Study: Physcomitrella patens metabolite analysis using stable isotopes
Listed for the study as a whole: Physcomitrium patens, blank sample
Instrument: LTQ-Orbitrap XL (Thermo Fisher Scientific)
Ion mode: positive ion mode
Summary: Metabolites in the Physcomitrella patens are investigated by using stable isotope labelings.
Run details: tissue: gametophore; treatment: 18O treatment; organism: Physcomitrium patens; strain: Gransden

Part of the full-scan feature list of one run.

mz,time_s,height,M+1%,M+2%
212.165,1755,2.1e4,-,-
275.233,1755,1.7e4,-,-
171.149,1760,1.4e5,-,-
227.128,1760,3.3e4,12,-
290.196,1760,2.0e4,16,27
110.020,1763,1.0e5,-,-
102.034,1763,5.0e4,-,-
112.018,1765,1.7e4,-,-
543.257,1775,9.6e4,24,-
223.064,1775,9.5e4,-,-
207.102,1778,1.3e5,19,-
370.306,1780,1.2e5,-,-
356.291,1780,4.5e4,17,-
320.058,1780,3.8e4,-,-
320.170,1780,2.3e4,-,-
347.230,1780,2.2e4,-,-
189.091,1783,6.0e4,9,-
225.112,1783,2.5e4,-,-
112.018,1791,1.6e4,-,-
396.223,1793,9.4e4,17,-
110.020,1793,8.4e4,-,-
361.186,1793,1.6e4,-,-
195.088,1796,7.2e4,-,-
200.164,1796,1.9e4,-,-
456.244,1798,6.4e4,18,-
539.249,1798,2.3e4,-,-
541.253,1798,1.8e4,-,-
334.186,1801,1.4e5,14,-
271.242,1801,1.3e5,20,-
572.343,1801,5.7e4,23,50
207.102,1803,1.4e5,12,-
575.096,1803,1.2e5,34,57
579.104,1803,4.5e4,31,-
189.091,1806,1.5e5,9,-
225.112,1806,1.2e5,10,-
193.122,1806,1.0e5,9,-
161.096,1806,6.1e4,-,-
320.058,1806,1.6e4,-,-
306.079,1806,1.6e4,-,-
201.149,1808,1.0e5,11,-
216.196,1808,5.1e4,11,-
183.138,1808,4.1e4,-,-
200.237,1808,3.2e4,-,-
619.276,1814,2.3e4,38,109
209.117,1816,4.3e4,-,-
227.128,1816,2.5e4,-,-
334.295,1819,2.1e4,-,-
336.299,1819,1.6e4,-,-
521.238,1821,4.5e4,23,45
539.249,1821,3.5e4,26,67
556.275,1821,1.9e4,-,-
388.233,1826,1.8e4,27,-
186.956,1828,1.3e5,-,-
110.020,1828,8.1e4,-,-
575.096,1834,1.1e5,28,56
193.122,1836,5.2e4,-,-
579.105,1836,4.1e4,31,-
575.107,1841,9.6e4,35,64
110.020,1841,8.2e4,-,-
574.106,1841,4.8e4,-,-
579.115,1841,3.3e4,34,65
186.956,1844,1.5e5,-,-
175.097,1844,4.5e4,-,-
211.158,1851,1.9e4,-,-
209.154,1854,4.4e4,-,-
191.143,1854,4.0e4,14,-
177.127,1861,3.5e4,-,-
167.107,1861,2.4e4,-,-
291.196,1861,1.6e4,-,-
267.068,1861,1.6e4,-,-
523.254,1864,2.9e4,27,-
572.343,1864,1.6e4,-,-
470.260,1871,6.8e4,19,-
348.202,1871,2.5e4,-,-
651.291,1871,1.9e4,36,73
649.287,1871,1.7e4,-,-
102.034,1879,5.3e4,-,-
158.003,1884,9.2e4,-,-
186.956,1887,1.2e5,-,-
397.306,1889,2.6e4,21,-
289.249,1892,1.4e5,17,-
275.233,1894,3.9e4,12,-
266.173,1894,2.0e4,-,-
186.956,1896,1.2e5,-,-
229.162,1919,1.6e4,-,-
484.275,1922,3.3e4,22,-
191.107,1929,1.8e4,-,-
209.117,1932,2.5e4,-,-
246.170,1934,2.1e4,-,-
229.143,1934,1.7e4,-,-
111.020,1950,4.9e4,-,-
288.253,1950,4.1e4,13,-
110.020,1952,8.4e4,-,-
666.434,1952,3.3e4,44,31
232.191,1952,2.5e4,-,-
112.018,1957,1.7e4,-,-
362.217,1960,1.1e5,18,-
420.259,1962,2.2e4,20,-
214.180,1967,3.0e4,13,-
390.191,1975,1.7e4,-,-
376.175,1975,1.7e4,-,-
404.207,1978,2.4e4,-,-
343.295,1980,5.8e4,14,-
287.141,1988,1.0e5,14,-
304.167,1988,2.1e4,-,-
326.233,1990,3.4e4,17,-
675.266,1998,1.9e4,34,51
214.253,1998,1.8e4,-,-
353.280,2000,2.8e4,23,-
232.980,2003,5.8e4,-,-
191.164,2003,3.7e4,-,-
167.013,2003,2.2e4,-,-
484.275,2008,5.3e4,20,-
230.248,2016,3.3e4,-,-
1151.641,2019,9.9e4,194,-
864.734,2019,2.9e4,75,-
864.483,2019,2.5e4,124,-
353.280,2019,2.2e4,-,-
864.233,2019,1.6e4,-,-
431.384,2024,1.7e4,-,-
258.206,2031,2.1e4,-,-
397.306,2037,3.5e4,32,-
590.354,2044,1.8e4,-,-
373.241,2057,1.6e4,-,-
110.020,2064,7.3e4,-,-
418.298,2077,2.4e4,-,-
355.230,2082,3.5e4,20,-
302.305,2082,3.3e4,-,-
397.306,2087,2.4e4,-,-
101.071,2087,1.7e4,-,-
205.143,2090,9.5e4,7,-
1146.309,2090,5.5e4,170,-
222.170,2090,2.9e4,-,-
367.296,2115,1.7e4,-,-
432.238,2118,6.4e4,27,-
418.223,2118,4.5e4,26,-
404.207,2118,3.7e4,20,-
387.180,2118,3.2e4,25,-
235.169,2118,1.6e4,-,-
171.149,2120,9.7e4,-,-
273.254,2130,1.4e5,17,-
291.195,2130,5.2e4,15,-
259.238,2132,5.5e4,13,-
199.133,2132,5.5e4,-,-
293.200,2132,2.6e4,-,-
250.178,2132,2.4e4,-,-
181.122,2132,1.7e4,-,-
348.326,2137,3.2e4,22,-
223.067,2137,2.1e4,-,-
316.284,2139,3.2e4,-,-
241.074,2141,3.4e4,-,-
390.267,2149,1.8e4,-,-
404.283,2149,1.8e4,-,-
376.288,2151,3.5e4,-,-
291.196,2161,4.3e4,16,-
293.200,2161,2.8e4,16,-
272.222,2166,4.4e4,-,-
398.267,2169,3.4e4,19,15
694.401,2174,8.5e4,34,-
677.374,2174,4.7e4,38,-
659.364,2174,2.5e4,35,-
404.319,2184,4.8e4,20,-
390.303,2186,3.2e4,-,-
539.322,2196,4.0e4,34,-
694.401,2196,2.6e4,-,-
291.196,2196,2.1e4,-,-
677.375,2196,1.8e4,-,-
105.069,2196,1.6e4,-,-
165.076,2200,1.4e5,-,-
387.188,2202,7.0e4,18,-
387.202,2202,4.2e4,-,-
387.160,2202,3.4e4,-,-
790.357,2202,3.1e4,-,-
404.231,2202,2.7e4,-,-
404.185,2202,2.4e4,-,-
487.244,2202,2.4e4,-,-
249.217,2202,1.6e4,-,-
471.249,2204,1.3e5,22,-
241.567,2204,1.0e5,21,-
121.065,2204,8.5e4,-,-
414.140,2204,4.7e4,58,-
446.217,2204,3.6e4,19,-
457.233,2204,3.5e4,27,-
147.065,2204,2.8e4,-,-
127.039,2204,2.6e4,-,-
221.053,2204,2.5e4,33,-
406.154,2204,2.4e4,52,-
466.223,2204,1.8e4,28,-
409.162,2206,1.1e5,21,-
795.335,2206,1.1e5,47,13
425.136,2206,8.9e4,25,8
233.581,2206,7.6e4,25,-
460.270,2206,7.4e4,29,-
387.192,2206,5.6e4,14,-
387.169,2206,5.3e4,34,-
404.195,2206,4.6e4,30,-
486.097,2206,4.6e4,51,-
804.396,2206,4.2e4,45,15
404.220,2206,4.2e4,33,-
263.091,2206,4.1e4,-,-
404.225,2206,3.0e4,-,-
350.290,2206,2.7e4,20,-
115.112,2206,2.3e4,-,-
387.211,2206,2.1e4,-,-
129.055,2206,1.9e4,-,-
445.233,2206,1.9e4,28,-
387.206,2206,1.8e4,-,-
404.239,2206,1.8e4,-,-
287.162,2206,1.8e4,-,-
471.133,2206,1.8e4,-,-
262.080,2206,1.7e4,-,-
790.415,2206,1.7e4,-,-
265.107,2206,1.6e4,-,-
271.188,2208,1.3e5,15,-
173.154,2208,1.0e5,8,-
404.216,2208,4.7e4,-,-
498.260,2208,4.3e4,-,-
249.201,2208,3.6e4,-,-
249.212,2208,3.4e4,-,-
336.274,2208,2.4e4,-,-
432.225,2208,2.2e4,-,-
387.152,2208,2.0e4,-,-
404.177,2208,1.8e4,-,-
434.245,2212,4.4e4,-,-
469.280,2212,2.0e4,28,-
504.317,2212,1.8e4,28,-
158.154,2214,7.2e4,7,-
694.401,2217,2.2e4,46,-
549.080,2229,2.5e4,-,-
767.502,2229,1.8e4,34,-
959.650,2229,1.6e4,-,-
381.311,2232,7.9e4,21,-
426.369,2232,1.6e4,-,-
205.107,2234,1.7e4,-,-
448.291,2237,3.2e4,23,-
363.293,2250,1.9e4,22,-
656.413,2253,3.5e4,-,-
958.646,2253,2.8e4,-,-
304.300,2253,2.0e4,-,-
257.193,2253,1.7e4,-,-
432.238,2256,1.4e5,23,-
418.223,2256,1.0e5,21,-
599.410,2256,9.9e4,41,95
603.418,2256,6.3e4,36,51
404.207,2256,5.9e4,27,-
621.376,2261,6.3e4,43,-
172.170,2266,2.7e4,-,-
634.408,2266,2.0e4,30,-
518.324,2269,1.2e5,26,-
307.206,2269,1.8e4,19,-
381.311,2271,7.8e4,16,-
426.369,2271,2.0e4,-,-
542.324,2274,1.9e4,-,-
286.311,2282,2.7e4,-,-
374.363,2282,1.8e4,-,-
346.332,2289,5.5e4,22,-
311.185,2289,4.2e4,22,-
316.285,2289,2.0e4,-,-
518.324,2292,5.9e4,28,-
779.567,2292,1.7e4,-,-
295.227,2294,1.7e4,-,-
307.206,2299,3.0e4,20,-
696.417,2302,1.3e5,32,8
679.390,2302,8.2e4,33,8
661.380,2302,3.6e4,39,-
432.238,2302,3.5e4,-,-
404.207,2302,2.1e4,16,-
499.327,2302,2.0e4,-,-
418.222,2305,2.2e4,24,-
703.390,2308,1.8e4,-,-
1136.350,2310,3.2e4,16,-
720.416,2310,2.5e4,29,-
1133.678,2313,8.1e4,189,-
264.217,2313,2.1e4,-,-
247.190,2313,1.9e4,-,-
851.512,2316,2.2e4,-,-
494.324,2319,1.8e4,19,-
1136.016,2321,5.2e4,-,-
358.332,2321,1.9e4,-,-
850.761,2321,1.8e4,138,-
344.316,2324,2.2e4,21,-
271.697,2324,1.8e4,-,-
1136.684,2324,1.7e4,-,-
851.011,2327,2.5e4,-,-
223.097,2327,2.1e4,-,-
792.438,2336,1.6e4,42,-
1160.636,2338,3.6e4,126,-
329.005,2338,2.2e4,-,-
405.323,2338,1.7e4,-,-
1162.138,2341,2.8e4,-,-
1161.888,2341,2.8e4,26,-
327.008,2341,2.4e4,-,-
316.285,2344,3.6e4,-,-
1160.385,2344,2.5e4,206,-
720.416,2346,3.2e4,42,-
696.417,2346,3.0e4,42,-
703.390,2346,1.9e4,-,-
679.390,2349,1.8e4,40,-
1161.638,2352,3.9e4,19,-
471.295,2352,2.9e4,22,-
506.332,2352,2.6e4,-,-
270.695,2352,2.1e4,-,-
271.697,2352,1.9e4,25,-
478.293,2359,6.5e4,20,-
393.286,2367,7.1e4,17,-
357.246,2367,4.8e4,19,-
376.259,2367,3.4e4,16,-
421.317,2367,2.9e4,22,-
477.344,2367,2.0e4,-,-
407.302,2367,1.7e4,-,-
463.328,2367,1.6e4,-,-
257.190,2370,3.2e4,-,-
275.201,2378,5.1e4,20,-
277.205,2378,2.0e4,-,-
295.190,2378,1.6e4,-,-
276.269,2383,1.7e4,-,-
226.155,2389,2.2e4,-,-
637.379,2394,5.0e4,35,-
655.390,2397,1.3e5,31,8
672.417,2397,1.1e5,32,10
493.337,2397,2.5e4,-,-
475.327,2397,2.0e4,-,-
478.293,2399,3.3e4,20,-
404.319,2402,7.1e4,-,-
638.439,2407,3.9e4,36,-
1156.887,2410,1.6e4,102,-
288.253,2413,1.2e5,17,-
1156.637,2413,1.9e4,80,-
599.410,2415,1.3e5,45,91
603.418,2415,6.7e4,43,41
359.261,2418,7.2e4,-,-
275.201,2420,1.7e4,-,-
332.331,2423,1.7e4,-,-
390.303,2426,7.3e4,18,-
790.523,2426,3.5e4,47,48
376.288,2428,5.5e4,-,-
912.576,2428,2.0e4,-,-
325.256,2428,1.7e4,-,-
271.209,2428,1.7e4,-,-
381.243,2431,1.8e4,-,-
119.086,2441,9.5e4,7,-
415.223,2441,3.1e4,36,-
432.222,2441,2.6e4,26,-
867.372,2443,1.3e5,45,12
281.138,2443,1.2e5,12,-
531.274,2443,1.2e5,31,-
165.076,2443,9.3e4,-,-
860.458,2443,9.0e4,48,13
851.398,2443,8.0e4,46,14
397.201,2443,7.9e4,21,-
499.280,2443,7.4e4,30,-
295.118,2443,6.3e4,13,-
135.080,2443,6.1e4,-,-
255.582,2443,5.4e4,25,-
247.596,2443,3.5e4,24,-
485.265,2443,2.8e4,38,-
508.269,2443,2.1e4,42,-
874.474,2443,1.6e4,58,-
437.194,2445,1.1e5,22,-
453.167,2445,9.2e4,24,7
488.301,2445,7.9e4,30,-
526.291,2445,5.2e4,30,-
515.275,2445,3.3e4,33,-
473.265,2445,3.0e4,34,-
256.227,2445,2.0e4,-,-
532.348,2445,1.7e4,-,-
415.191,2445,1.7e4,-,-
432.259,2445,1.6e4,-,-
217.180,2450,1.1e5,10,-
129.127,2450,9.2e4,-,-
199.169,2450,5.0e4,-,-
456.684,2450,3.5e4,55,-
111.117,2450,2.8e4,-,-
772.572,2450,2.4e4,-,-
457.686,2450,2.2e4,63,-
552.403,2450,1.6e4,33,-
672.417,2452,4.6e4,32,-
655.390,2452,2.8e4,30,-
493.337,2452,1.6e4,-,-
636.424,2454,3.5e4,36,-
750.523,2454,2.5e4,-,-
804.539,2457,8.0e4,44,-
916.608,2457,2.6e4,-,-
930.605,2457,2.5e4,-,-
289.253,2457,2.1e4,-,-
314.342,2462,6.1e4,18,-
402.394,2462,2.4e4,24,-
599.410,2462,2.0e4,-,-
520.340,2467,1.3e5,24,-
928.599,2467,1.3e5,-,-
404.319,2467,5.7e4,-,-
440.410,2470,1.4e5,27,-
587.467,2470,7.2e4,41,-
749.520,2470,5.4e4,-,-
911.573,2470,3.2e4,-,-
759.416,2470,1.8e4,32,-
497.311,2473,6.5e4,25,-
532.348,2473,4.5e4,27,-
794.454,2475,1.9e4,-,-
867.474,2478,2.5e4,50,-
